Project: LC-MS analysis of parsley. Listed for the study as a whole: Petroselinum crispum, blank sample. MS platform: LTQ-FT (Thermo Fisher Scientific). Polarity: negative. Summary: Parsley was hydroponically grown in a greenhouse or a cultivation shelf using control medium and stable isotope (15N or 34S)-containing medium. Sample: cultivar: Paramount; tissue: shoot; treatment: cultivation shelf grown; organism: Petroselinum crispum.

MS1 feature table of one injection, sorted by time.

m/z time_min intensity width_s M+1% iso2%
469.1352 41.16 7.9e4 19 25 -
337.0929 41.16 7.9e4 25 17 -
879.4064 41.16 3.0e4 13 44 -
473.1665 41.16 2.7e4 17 - -
737.3240 41.16 2.5e4 34 - -
717.2607 41.19 4.4e4 15 29 -
369.1191 41.19 4.3e4 23 - -
759.2718 41.19 4.0e4 15 30 -
833.3661 41.19 3.1e4 13 46 -
777.3188 41.19 2.3e4 13 27 -
905.3298 41.19 2.1e4 9 33 -
413.1089 41.21 9.6e4 25 18 -
629.2086 41.21 6.4e4 19 34 -
473.1301 41.21 2.5e4 23 - -
577.2504 41.24 2.9e4 17 26 -
731.2765 41.24 2.6e4 13 32 -
393.1766 41.27 6.9e4 17 19 -
565.2503 41.27 3.7e4 25 29 -
515.1770 41.27 2.1e4 13 - -
371.0982 41.30 1.1e5 19 18 -
504.1514 41.30 3.7e4 33 - -
825.3401 41.30 3.6e4 17 - -
765.2822 41.30 3.0e4 15 37 -
523.2187 41.33 1.1e5 16 34 -
365.0515 41.33 2.9e4 33 16 -
433.1353 41.33 2.2e4 29 - -
491.1770 41.37 6.7e4 16 21 -
551.2347 41.37 4.2e4 14 33 -
785.2512 41.37 2.7e4 22 35 -
431.1923 41.40 2.7e4 21 - -
471.2083 41.44 3.9e4 14 - -
679.1515 41.47 5.2e4 14 34 -
609.1461 41.47 4.5e4 14 32 -
439.2186 41.47 4.0e4 27 16 -
681.1671 41.47 2.6e4 20 - -
795.3300 41.47 2.4e4 16 57 -
463.2187 41.50 5.7e4 16 23 -
593.2089 41.50 4.2e4 21 - -
465.2343 41.50 2.6e4 18 21 -
526.2141 41.50 2.2e4 10 - -
757.2771 41.54 5.6e4 14 49 -
546.1290 41.54 4.1e4 14 23 -
607.2609 41.54 3.1e4 16 37 -
765.3190 41.57 1.1e5 10 28 11
377.1818 41.57 9.0e4 14 18 -
433.2081 41.57 4.0e4 14 - -
381.1920 41.57 3.9e4 16 23 -
791.3358 41.61 1.2e5 15 42 15
493.1929 41.61 8.2e4 17 20 -
641.3031 41.61 3.6e4 15 - -
1037.3743 41.61 3.3e4 13 45 -
545.2246 41.61 2.2e4 20 - -
657.2767 41.64 1.1e5 13 30 -
707.2928 41.64 7.4e4 11 38 -
713.3038 41.64 5.9e4 31 39 -
629.1918 41.64 4.9e4 13 - -
561.1467 41.64 2.8e4 15 - -
1089.3848 41.64 2.4e4 15 41 -
833.3100 41.64 2.2e4 15 - -
691.1524 41.68 1.1e5 16 33 9
705.2623 41.68 9.8e4 16 33 -
877.3360 41.68 3.8e4 17 48 -
423.1300 41.68 2.9e4 11 - -
803.2997 41.68 2.2e4 18 - -
823.3265 41.72 2.6e4 16 - -
727.2465 41.72 2.5e4 20 - -
1120.6265 41.76 4.2e4 36 - -
689.1499 41.76 4.0e4 22 - -
1124.1282 41.76 3.9e4 35 - -
690.9785 41.76 3.6e4 33 - -
1127.6521 41.76 3.5e4 29 - -
871.3261 41.76 3.5e4 27 - -
651.2506 41.76 3.0e4 18 35 -
1122.3746 41.76 2.8e4 36 - -
1125.8875 41.76 2.6e4 34 - -
479.8531 41.76 2.6e4 38 - -
651.2447 41.76 2.5e4 31 42 -
1105.5498 41.76 2.4e4 45 - -
941.3907 41.76 2.2e4 22 - -
827.2636 41.79 7.5e4 20 33 -
130.2410 41.79 6.4e4 12 - -
651.2182 41.79 4.9e4 23 26 17
739.2116 41.79 4.8e4 20 - -
614.2056 41.79 4.1e4 33 - -
675.1525 41.79 3.6e4 23 - -
704.1058 41.79 3.5e4 25 - -
871.4199 41.79 3.3e4 11 - -
655.2613 41.79 3.2e4 43 - -
651.2283 41.79 3.1e4 20 28 27
673.1759 41.79 2.9e4 24 44 -
1031.2161 41.79 2.8e4 20 43 -
1381.9199 41.79 2.7e4 37 - -
1348.9414 41.79 2.4e4 32 - -
651.1383 41.79 2.3e4 18 - -
651.2336 41.79 2.3e4 20 37 -
796.2888 41.79 2.2e4 14 - -
507.1726 41.79 2.2e4 32 - -
966.1324 41.79 2.1e4 35 - -
482.1038 41.79 2.1e4 49 - -
651.2558 41.79 2.1e4 18 50 -
